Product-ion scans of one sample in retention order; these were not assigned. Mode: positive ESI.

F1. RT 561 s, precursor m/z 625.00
mz,intensity
357.148,999
357.261,741
235.170,639
262.145,492
611.304,487
351.130,473
326.379,462
365.136,361
276.233,271
313.235,246
264.232,236
523.251,225
277.179,182
279.094,169
445.313,168
179.107,165
201.047,165
324.327,152
358.150,145
612.308,134
319.224,124
358.266,121
84.960,109
392.158,107
415.210,106
246.113,91
355.153,90
609.291,90

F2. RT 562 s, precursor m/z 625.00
mz,intensity
357.261,999
357.147,933
611.304,496
351.130,445
326.379,424
365.136,371
235.169,290
276.232,241
264.233,232
262.144,228
523.251,219
324.326,202
358.265,184
279.094,159
415.209,159
445.313,157
313.235,149
201.046,148
358.151,145
612.306,123
319.224,121
270.316,104
392.157,102
277.180,101
84.960,96
179.107,86
327.382,83
609.291,76

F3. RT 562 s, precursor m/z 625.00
mz,intensity
357.261,999
357.147,762
611.304,393
365.136,380
351.130,347
326.378,274
324.326,250
523.252,188
415.210,186
264.232,185
358.265,185
276.232,181
270.316,148
201.047,140
279.094,130
235.170,127
445.313,116
319.224,112
358.151,109
612.308,101
262.144,96
313.236,91
392.157,87
84.960,86
369.384,82
366.140,56
296.237,56
327.383,52

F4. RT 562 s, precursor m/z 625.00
mz,intensity
357.261,999
357.147,686
365.136,441
611.303,351
351.130,334
324.326,297
415.210,240
270.316,208
264.233,176
358.264,176
276.233,175
326.378,155
523.252,148
279.094,123
201.047,121
612.309,111
358.151,109
369.384,109
319.225,97
445.312,95
366.140,84
84.960,78
392.156,69
609.289,54
416.214,54
313.236,53
296.238,51
397.218,51

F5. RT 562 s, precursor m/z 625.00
mz,intensity
357.261,999
357.147,677
365.136,619
415.210,356
611.303,355
351.130,329
324.326,320
270.316,243
276.232,183
264.232,176
358.264,170
366.140,135
369.384,131
523.251,123
279.094,121
201.047,108
319.226,100
358.151,97
326.378,90
612.307,88
445.313,87
84.960,75
397.221,71
416.212,70
325.330,67
392.156,65
296.237,58
609.289,57

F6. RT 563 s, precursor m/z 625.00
mz,intensity
365.136,999
357.261,918
357.147,764
415.209,554
611.303,434
324.327,395
351.130,345
270.316,252
276.233,217
366.140,201
264.232,200
358.265,166
369.384,164
279.094,144
201.046,128
612.309,127
358.152,122
416.212,122
319.223,95
397.220,92
523.251,85
84.960,83
392.156,78
325.330,77
296.237,76
609.290,73
445.313,72
352.135,53

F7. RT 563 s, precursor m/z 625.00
mz,intensity
365.136,999
415.209,543
357.147,440
611.304,340
357.260,300
351.130,219
366.139,204
324.326,189
276.232,141
264.232,125
416.213,110
612.307,87
270.316,87
279.094,85
201.047,81
369.384,73
397.219,71
358.150,67
251.144,60
319.224,59
84.960,53
358.264,51
296.237,50
105.034,43
392.156,43
325.330,39
523.253,39
77.038,35

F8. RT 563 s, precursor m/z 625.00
mz,intensity
365.136,999
415.210,493
357.147,374
611.304,323
366.140,204
357.261,189
351.130,173
324.326,139
264.233,132
276.232,124
416.213,111
612.308,105
201.047,78
279.094,76
358.151,60
397.219,59
251.144,56
84.960,53
369.385,52
319.224,52
270.316,48
451.231,46
105.034,44
296.237,42
392.159,39
77.039,37
288.233,32
358.264,30

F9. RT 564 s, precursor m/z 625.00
mz,intensity
365.136,999
415.209,455
357.147,353
611.304,320
366.140,205
351.130,159
357.260,158
276.233,121
264.233,120
416.213,101
324.326,95
612.308,90
201.047,78
279.094,71
451.231,66
319.226,58
358.152,55
251.144,50
105.034,49
84.959,48
397.220,42
296.238,40
369.384,35
77.039,34
392.157,33
288.233,30
270.317,29
401.287,28

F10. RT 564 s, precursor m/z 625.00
mz,intensity
365.136,999
415.209,365
611.304,317
357.147,312
366.140,200
357.261,154
264.233,125
351.131,123
276.233,114
451.230,112
612.308,90
416.213,86
201.047,74
324.326,70
279.093,63
401.287,61
319.225,57
84.960,49
105.035,48
251.144,44
296.238,42
77.039,40
358.150,38
457.220,36
288.233,32
501.248,27
369.383,27
358.266,27

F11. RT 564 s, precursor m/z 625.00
mz,intensity
365.136,999
415.209,334
611.304,312
357.147,267
366.140,189
357.261,175
451.230,161
401.288,139
276.233,128
351.131,124
264.233,123
612.308,96
201.047,75
279.094,71
416.213,61
324.327,60
84.960,55
457.221,52
319.224,51
105.034,45
358.151,39
452.235,37
296.239,37
251.145,36
288.232,35
501.248,33
77.039,30
377.205,29

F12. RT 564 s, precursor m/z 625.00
mz,intensity
365.136,999
415.209,310
611.304,310
401.287,257
357.147,251
451.231,225
366.140,204
357.261,181
264.232,146
276.233,130
351.130,118
612.308,91
201.047,83
457.221,82
279.093,78
319.224,71
416.212,62
84.960,59
105.034,55
402.290,50
324.327,47
377.207,45
452.232,43
501.247,43
288.235,42
523.255,37
358.151,35
296.239,35

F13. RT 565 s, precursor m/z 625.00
mz,intensity
365.136,999
401.287,476
611.303,380
415.210,350
451.230,326
357.147,257
366.139,200
357.261,194
276.233,172
264.233,153
457.220,126
612.307,107
279.094,104
351.130,101
402.291,101
201.047,99
319.224,79
84.960,72
452.235,72
416.213,71
394.330,67
377.205,56
105.035,54
264.086,52
288.233,44
343.226,44
501.247,44
296.240,43

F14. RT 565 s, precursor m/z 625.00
mz,intensity
365.136,999
401.288,917
611.304,499
451.231,470
415.210,403
357.147,294
264.233,232
276.233,220
457.220,206
366.140,195
357.261,183
402.291,169
612.309,141
279.094,135
201.047,135
394.330,120
452.235,109
351.130,108
84.960,103
319.225,99
264.085,83
416.213,82
457.277,76
377.207,64
288.232,62
343.225,61
105.035,59
458.225,56

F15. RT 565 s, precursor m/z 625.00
mz,intensity
401.288,999
365.136,657
611.304,480
451.231,461
415.210,348
357.148,245
457.220,209
276.233,206
264.233,202
402.291,196
612.308,136
201.047,131
394.330,129
357.261,127
279.094,121
366.140,121
457.277,103
452.235,97
84.960,95
351.131,88
264.085,82
319.224,82
416.213,67
288.233,61
296.239,54
343.225,52
397.221,47
321.239,46

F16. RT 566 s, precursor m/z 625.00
mz,intensity
401.287,999
611.304,460
365.136,442
451.231,412
415.210,271
276.233,197
402.290,186
457.221,185
357.147,184
264.233,181
612.307,138
457.278,128
201.047,116
394.329,108
279.094,103
84.960,91
366.141,86
319.225,82
357.260,81
452.235,80
264.086,79
351.130,63
288.233,55
416.213,50
397.221,48
321.240,48
343.224,45
441.320,43

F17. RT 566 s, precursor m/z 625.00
mz,intensity
401.288,999
611.304,535
365.137,454
451.230,414
276.233,232
264.233,227
415.210,224
402.291,192
357.148,177
457.220,175
457.278,152
612.307,141
279.094,117
201.047,110
84.959,103
319.225,103
452.236,96
394.330,92
366.140,84
264.086,81
288.234,65
351.130,60
441.319,55
296.240,53
397.224,52
357.261,52
453.245,52
343.226,52

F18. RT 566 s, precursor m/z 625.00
mz,intensity
401.287,999
365.136,654
611.304,590
451.231,429
276.233,279
264.233,263
402.290,194
415.210,182
457.278,176
612.309,174
357.147,162
457.220,157
279.094,154
201.047,153
84.960,136
366.140,133
319.224,96
452.235,85
264.085,81
296.239,72
394.330,69
288.233,68
441.317,68
453.244,66
321.240,61
351.131,59
138.066,58
485.343,54

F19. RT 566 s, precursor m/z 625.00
mz,intensity
365.137,999
401.287,857
611.304,573
451.231,346
276.232,283
264.232,254
366.140,202
201.046,164
357.147,160
279.094,156
612.308,154
457.219,153
402.291,149
457.276,137
84.960,135
415.210,123
453.246,106
319.225,101
288.233,83
296.239,76
321.242,73
452.235,73
445.313,69
138.065,65
441.318,62
264.086,56
95.085,55
100.076,53

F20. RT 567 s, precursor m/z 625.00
mz,intensity
365.136,999
401.287,484
611.304,362
366.140,195
451.231,194
276.232,193
264.233,181
279.093,107
201.047,105
357.147,102
457.220,101
612.309,98
84.960,97
445.312,94
319.224,84
402.290,83
453.246,77
457.278,68
288.232,59
296.239,56
415.208,56
321.241,52
433.200,46
105.034,45
138.066,43
98.962,42
441.320,41
239.127,39

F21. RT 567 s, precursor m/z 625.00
mz,intensity
365.136,999
401.287,288
611.304,223
366.141,204
445.314,148
264.233,144
276.233,136
451.231,112
457.221,97
279.095,94
201.046,83
84.960,71
612.309,70
357.147,60
453.248,60
319.224,59
402.291,49
105.034,48
138.066,42
288.233,42
296.240,38
446.314,38
243.101,37
100.076,36
441.319,34
321.238,32
457.278,32
237.112,31

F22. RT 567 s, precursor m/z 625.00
mz,intensity
365.136,999
445.313,227
401.287,226
366.140,200
611.304,175
276.233,130
264.232,116
457.220,94
201.047,75
279.094,75
451.231,75
84.960,58
357.147,50
453.248,49
105.034,48
612.308,45
319.223,45
288.232,43
446.317,43
402.291,42
243.100,40
77.039,36
423.252,35
138.066,33
441.319,31
296.240,29
433.201,29
98.962,28

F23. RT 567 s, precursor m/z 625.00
mz,intensity
365.136,999
445.313,332
366.139,203
401.288,198
611.304,149
264.232,110
276.233,108
457.220,98
446.317,75
201.047,63
451.230,60
279.094,59
84.960,57
357.148,56
319.225,52
423.251,48
453.246,44
105.033,41
243.100,37
612.309,36
407.184,35
402.292,33
244.111,32
288.232,31
296.238,30
317.207,29
138.066,29
77.039,28

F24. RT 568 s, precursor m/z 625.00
mz,intensity
365.136,999
445.314,437
366.140,212
401.288,162
611.304,151
276.233,108
264.233,102
457.220,102
446.317,90
279.094,77
201.047,67
407.183,61
423.251,59
357.148,59
84.960,56
319.224,52
451.231,45
105.034,43
453.246,40
243.100,40
244.112,39
612.310,37
288.233,35
402.292,30
317.209,29
77.039,28
138.066,27
296.238,27

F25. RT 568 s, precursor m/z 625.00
mz,intensity
365.136,999
445.313,545
366.139,195
611.304,149
401.287,134
446.316,119
276.232,112
264.233,110
457.219,98
407.182,87
279.093,77
423.251,76
357.147,75
201.046,73
84.960,51
319.224,51
451.231,44
105.033,44
243.100,40
612.307,39
320.221,38
244.110,37
453.246,36
288.233,35
351.130,31
77.039,31
424.260,29
296.238,27

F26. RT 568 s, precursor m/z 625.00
mz,intensity
365.136,999
445.314,656
366.140,204
611.305,161
446.316,145
407.183,127
276.233,127
357.148,124
264.233,121
457.220,110
401.287,108
423.251,86
279.094,77
201.048,70
320.221,61
84.960,58
319.224,54
351.130,49
451.233,48
612.308,46
244.112,43
105.034,42
453.247,38
288.232,36
243.099,35
441.319,33
317.206,32
408.189,29

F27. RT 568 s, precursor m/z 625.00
mz,intensity
365.136,999
445.314,784
357.147,226
611.305,200
366.140,200
407.183,197
276.233,185
446.315,176
457.220,169
264.233,164
320.222,127
279.094,112
201.047,104
423.251,97
351.130,95
401.289,85
84.960,81
319.224,75
612.310,61
288.232,56
244.112,50
451.233,47
453.248,41
408.189,41
105.034,39
95.086,38
243.100,37
371.180,37

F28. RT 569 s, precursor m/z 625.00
mz,intensity
365.137,999
445.314,947
357.147,421
457.220,263
407.183,255
611.304,251
276.233,249
264.233,234
320.222,214
366.140,205
446.317,204
351.131,195
279.095,145
201.047,143
84.960,104
423.249,102
319.224,90
288.233,82
321.235,81
489.339,80
401.287,78
612.309,70
244.113,64
358.152,63
451.232,59
95.086,56
458.225,54
371.179,52

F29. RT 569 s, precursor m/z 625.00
mz,intensity
445.314,999
365.137,796
357.147,705
457.220,366
351.130,334
276.232,320
264.233,300
320.221,280
407.184,277
611.304,275
489.339,245
446.316,194
279.094,188
201.047,169
366.139,146
84.960,137
319.225,112
288.232,107
358.151,107
458.224,91
423.251,91
451.231,82
612.307,75
117.092,68
282.222,68
321.224,67
371.177,65
91.054,63

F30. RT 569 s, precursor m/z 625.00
mz,intensity
357.147,999
445.314,911
365.136,516
489.340,507
351.130,486
457.220,476
276.232,396
264.232,338
320.222,330
611.304,272
201.048,234
279.095,232
407.183,210
358.151,176
446.315,155
84.960,146
321.236,130
319.224,116
288.234,107
490.344,101
451.231,99
458.223,97
366.141,93
117.092,90
98.962,81
282.223,80
175.134,80
612.309,77

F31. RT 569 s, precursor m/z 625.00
mz,intensity
357.147,999
489.339,724
445.313,681
351.131,480
457.219,367
276.232,360
264.233,309
320.221,253
365.137,221
201.047,218
279.094,217
611.304,205
490.341,173
358.152,164
446.316,133
84.960,129
451.230,119
319.223,119
321.233,113
407.184,103
288.233,92
117.091,82
282.222,79
458.223,77
352.135,74
392.157,70
95.085,70
415.210,70

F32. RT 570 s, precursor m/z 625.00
mz,intensity
357.148,999
489.340,944
445.313,560
351.131,483
276.233,337
264.233,290
457.221,274
490.343,214
201.046,190
320.222,177
279.094,172
358.152,153
446.315,137
451.230,123
611.304,122
84.960,114
319.224,112
288.233,112
365.136,89
282.223,85
117.091,80
119.086,78
435.212,77
175.134,76
335.152,73
352.135,68
392.157,67
407.184,60

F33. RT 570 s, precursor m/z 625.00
mz,intensity
489.340,999
357.147,895
351.130,467
445.313,390
276.232,282
264.232,242
490.342,238
201.047,163
457.220,159
358.151,152
279.093,149
319.224,119
451.230,115
84.960,114
320.222,98
435.214,96
288.234,87
611.304,85
446.318,85
119.086,83
282.222,77
117.091,71
352.134,71
335.153,69
321.237,66
539.283,66
392.157,60
175.133,58

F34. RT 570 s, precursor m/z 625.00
mz,intensity
489.340,999
357.148,831
351.131,416
445.314,277
276.233,263
490.342,226
264.232,221
279.094,133
201.047,126
358.151,126
451.231,115
457.222,100
319.225,100
84.960,92
282.222,86
435.212,85
539.284,80
611.306,77
288.232,76
119.086,73
320.226,70
117.091,70
133.087,65
361.234,65
335.153,63
352.134,60
175.134,59
392.158,56

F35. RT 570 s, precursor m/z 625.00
mz,intensity
489.340,999
357.147,843
351.130,431
276.233,277
490.342,235
264.233,217
445.313,210
279.094,151
201.047,144
358.150,134
361.236,125
451.231,117
319.224,100
84.960,93
539.283,89
282.222,87
611.304,80
288.234,78
533.367,77
435.212,75
117.092,72
335.153,70
457.219,67
119.086,64
352.134,61
392.157,60
175.133,59
463.270,52

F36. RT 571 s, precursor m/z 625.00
mz,intensity
489.340,999
357.147,923
351.131,470
276.233,306
264.233,259
490.341,229
361.235,219
533.367,187
279.094,167
201.047,153
358.150,150
445.314,149
451.231,126
539.283,122
319.223,111
611.306,92
282.223,91
288.232,89
311.295,86
84.960,85
457.220,83
352.134,75
117.091,71
133.086,68
335.154,68
392.158,66
175.133,63
435.213,63

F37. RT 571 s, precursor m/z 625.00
mz,intensity
357.147,999
489.340,899
351.131,506
533.366,453
361.236,396
276.233,354
264.233,282
279.094,214
490.344,201
201.047,190
311.295,180
358.151,161
539.284,145
319.225,133
451.232,126
457.221,115
288.233,113
84.960,111
611.306,110
282.224,103
445.314,103
534.368,99
117.091,95
133.087,86
513.247,81
463.270,76
175.133,75
392.158,75

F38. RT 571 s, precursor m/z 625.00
mz,intensity
357.148,999
489.340,778
533.366,764
361.235,492
351.130,474
276.233,368
311.294,323
264.232,295
534.370,189
201.047,186
279.094,180
539.283,160
358.151,156
490.341,155
457.221,146
319.224,131
84.960,118
288.233,116
451.231,114
611.305,104
372.349,100
362.241,99
117.092,98
175.133,92
513.248,89
416.375,86
283.218,83
133.086,82

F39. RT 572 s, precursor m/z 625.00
mz,intensity
533.367,999
357.147,824
489.340,603
361.235,497
311.295,493
351.131,416
276.233,328
264.233,282
534.369,255
416.374,222
438.357,221
457.221,203
132.102,194
201.047,177
279.093,174
539.283,149
490.340,139
358.151,129
84.960,127
319.224,109
362.239,109
288.233,105
453.247,99
451.231,98
117.092,95
312.297,87
372.346,86
611.305,85

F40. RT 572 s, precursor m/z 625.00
mz,intensity
533.366,999
357.147,617
311.295,524
489.340,385
361.235,365
416.373,360
438.355,327
132.102,295
351.130,276
276.232,263
534.368,256
264.233,236
457.221,196
201.047,154
279.094,130
539.283,112
84.960,101
358.152,101
312.297,95
490.341,87
319.224,82
451.231,80
417.375,78
288.233,77
439.359,74
453.247,74
372.348,68
117.091,68

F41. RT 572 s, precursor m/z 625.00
mz,intensity
533.366,999
311.295,593
357.147,510
438.356,463
416.374,460
132.102,411
489.340,297
361.235,294
534.369,251
276.232,216
264.232,211
351.130,206
457.220,182
279.094,139
201.046,132
417.377,119
439.360,116
539.283,111
312.297,107
84.960,97
451.232,96
577.393,87
319.223,83
133.087,83
288.233,83
358.151,79
453.248,70
117.091,66

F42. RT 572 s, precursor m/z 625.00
mz,intensity
533.366,999
311.295,608
438.355,550
416.373,528
132.102,464
357.147,446
534.367,243
276.232,238
264.233,222
489.340,217
457.220,194
351.130,191
361.235,180
577.394,153
279.093,152
201.047,134
439.359,134
417.377,125
539.283,117
312.299,115
84.960,97
319.224,91
451.233,89
288.233,79
175.133,62
321.241,60
117.091,58
358.150,58

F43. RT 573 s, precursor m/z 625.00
mz,intensity
533.366,999
438.355,625
416.374,579
311.295,575
132.102,504
357.148,454
577.392,337
534.367,288
276.233,274
264.233,237
457.220,204
351.131,198
539.284,185
489.339,180
279.095,154
361.235,149
417.377,144
201.047,139
439.359,139
451.232,128
84.960,107
319.223,95
312.298,94
578.396,94
288.233,93
453.247,76
335.128,68
133.086,67

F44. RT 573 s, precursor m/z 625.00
mz,intensity
533.366,999
577.392,726
438.355,568
311.295,532
416.374,505
357.147,451
132.102,439
276.233,332
264.233,293
534.367,257
539.283,245
457.221,229
279.094,217
201.046,204
578.395,186
351.131,176
335.126,173
451.231,172
489.340,137
84.960,131
417.377,131
319.225,130
439.358,130
133.088,129
288.233,110
361.235,110
91.055,100
222.114,98

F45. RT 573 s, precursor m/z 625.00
mz,intensity
577.393,999
533.367,742
357.147,387
438.355,373
416.374,343
311.295,322
276.233,315
578.394,296
264.233,290
132.102,288
539.283,259
335.127,241
279.094,187
534.368,185
457.220,173
201.047,172
451.232,162
84.960,153
304.191,139
351.131,136
222.113,134
319.224,125
288.233,122
91.055,116
381.189,104
417.165,100
415.210,96
133.086,93

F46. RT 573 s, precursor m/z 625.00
mz,intensity
577.393,999
533.367,454
578.395,307
335.127,279
357.148,251
276.233,243
539.283,232
264.233,217
311.295,183
438.357,165
201.048,164
416.375,152
304.192,147
279.094,146
222.113,139
417.168,134
451.231,134
415.209,127
381.190,123
84.960,113
132.102,113
457.221,112
91.055,109
319.224,107
534.371,97
405.262,94
133.088,90
351.131,84

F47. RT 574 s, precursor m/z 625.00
mz,intensity
577.392,999
311.295,339
578.394,322
533.366,313
335.126,285
276.233,215
357.148,206
539.284,202
264.233,185
405.262,172
415.208,163
304.192,162
222.113,147
417.166,144
381.190,136
279.094,128
201.047,125
621.419,122
91.055,120
451.232,117
84.960,106
319.224,93
288.233,82
351.131,78
534.370,75
133.086,74
438.357,72
457.221,69

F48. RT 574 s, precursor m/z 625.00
mz,intensity
311.295,999
577.393,712
430.390,257
405.262,218
312.298,215
335.126,212
578.394,205
621.418,174
276.233,169
533.367,165
415.211,164
264.232,143
539.283,135
304.192,131
222.114,126
451.232,107
417.166,107
279.094,105
357.147,105
201.047,100
91.055,97
381.190,93
84.960,80
319.224,76
288.233,63
431.393,59
133.086,57
515.263,57

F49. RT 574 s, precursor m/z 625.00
mz,intensity
311.295,999
430.390,290
312.298,208
577.393,190
405.262,98
621.420,87
431.393,75
335.126,56
578.393,56
415.210,56
276.233,47
264.233,40
539.284,38
533.368,38
304.192,38
451.232,33
515.262,32
222.114,31
417.167,30
201.047,29
279.094,28
357.148,28
622.421,27
381.190,27
91.055,23
319.225,22
84.960,20

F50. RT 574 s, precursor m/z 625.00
mz,intensity
311.295,999
430.390,599
312.298,178
431.394,156
577.393,135
405.262,120
621.420,114
415.210,42
515.263,41
578.394,39
276.233,37
264.233,37
335.127,36
622.420,35
451.231,31
539.283,30
222.114,26
304.192,25
406.266,25
313.303,25
279.094,24
357.149,23
432.397,22
201.046,22
533.366,20

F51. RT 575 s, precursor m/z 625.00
mz,intensity
311.295,999
430.390,437
312.300,187
431.393,121
621.419,66
405.262,59
577.392,43
515.262,23
313.303,20

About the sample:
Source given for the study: cover crops
Sample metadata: method: UPLC T3 column, positive mode, Q-TOF DIA; material: root exudate; setting: hydroponic
Data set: CoverCrop RootExudates LCMS/MS DIA
Keywords: cover crops, root exudates
